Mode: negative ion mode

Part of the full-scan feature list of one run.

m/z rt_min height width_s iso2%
278.875 12.38 5.5e0 8 -
240.861 12.40 1.8e1 9 -
320.747 12.40 1.6e1 22 -
118.919 12.40 1.4e1 28 -
104.921 12.40 1.3e1 10 -
163.888 12.40 1.1e1 15 -
167.965 12.40 1.0e1 17 -
239.861 12.40 8.1e0 9 -
485.271 12.41 2.0e1 10 -
490.760 12.41 1.5e1 6 -
206.871 12.41 9.1e0 15 -
488.775 12.43 1.7e1 11 -
204.883 12.45 1.9e1 40 -
184.885 12.45 1.4e1 8 -
136.889 12.45 1.3e1 13 -
101.934 12.45 1.1e1 6 -
408.707 12.45 6.1e0 6 -
342.848 12.46 2.7e1 10 -
101.964 12.46 2.0e1 66 -
418.781 12.46 1.7e1 12 -
236.861 12.46 1.4e1 13 -
330.764 12.46 1.1e1 6 -
142.887 12.48 1.6e1 10 -
529.694 12.48 1.5e1 11 -
180.939 12.48 9.4e0 5 -
575.677 12.48 6.3e0 8 -
128.925 12.48 6.1e0 8 -
314.849 12.50 9.2e0 18 -
271.862 12.50 7.4e0 7 -
326.824 12.52 7.1e0 6 -
485.260 12.53 1.9e1 7 -
305.782 12.53 1.3e1 8 -
636.651 12.55 1.2e1 10 -
450.709 12.55 8.1e0 6 -
573.644 12.55 6.1e0 8 -
260.813 12.57 2.3e1 15 -
206.874 12.57 1.4e1 10 -
192.883 12.57 1.0e1 7 -
311.149 12.57 6.1e0 9 -
144.887 12.58 2.7e1 12 -
248.852 12.58 1.2e1 6 -
174.858 12.60 3.4e1 71 -
102.933 12.60 3.3e1 41 -
402.790 12.60 1.2e1 8 -
317.752 12.60 9.1e0 8 -
216.816 12.60 7.1e0 9 -
320.740 12.62 1.1e1 5 -
265.139 12.62 1.0e1 9 -
187.879 12.62 8.2e0 10 -
201.886 12.63 2.3e1 38 -
262.806 12.63 2.0e1 8 -
242.854 12.63 2.0e1 7 -
305.777 12.63 1.4e1 7 -
651.640 12.63 1.3e1 6 -
309.164 12.63 1.2e1 27 -
240.862 12.65 2.3e1 6 -
176.851 12.65 1.9e1 22 -
148.902 12.65 1.6e1 8 -
206.870 12.65 1.4e1 21 -
184.890 12.65 1.4e1 10 -
316.752 12.65 1.1e1 10 -
214.827 12.65 8.0e0 11 -
198.892 12.67 1.5e1 20 -
475.794 12.67 9.2e0 11 -
443.687 12.67 4.1e0 6 -
457.781 12.69 1.3e1 19 -
208.863 12.69 9.1e0 8 -
526.675 12.69 5.3e0 9 -
340.848 12.70 3.3e1 8 -
564.701 12.70 1.4e1 9 -
252.852 12.70 1.3e1 5 -
446.756 12.70 7.4e0 10 -
653.650 12.70 7.1e0 7 -
265.135 12.72 9.1e0 9 -
549.713 12.72 6.6e0 9 -
368.780 12.72 5.1e0 10 -
102.930 12.74 3.0e1 20 -
143.892 12.74 1.9e1 76 -
145.893 12.74 1.7e1 28 -
123.967 12.74 1.2e1 16 -
114.935 12.74 1.1e1 9 -
134.888 12.74 1.0e1 13 -
118.890 12.74 6.8e0 9 -
158.890 12.75 3.8e1 10 -
270.861 12.75 2.1e1 7 -
304.784 12.75 1.3e1 6 -
144.916 12.77 2.0e1 5 -
204.886 12.77 1.4e1 8 -
529.685 12.77 1.3e1 6 -
261.812 12.77 1.1e1 10 -
321.750 12.77 7.1e0 6 -
342.842 12.79 2.8e1 8 -
236.871 12.79 7.1e0 9 -
113.925 12.79 5.1e0 10 -
140.895 12.81 1.7e1 13 -
158.931 12.81 1.2e1 16 -
250.860 12.81 1.2e1 8 -
262.811 12.81 1.2e1 7 -
186.935 12.81 7.1e0 7 -
220.821 12.82 1.3e1 15 -
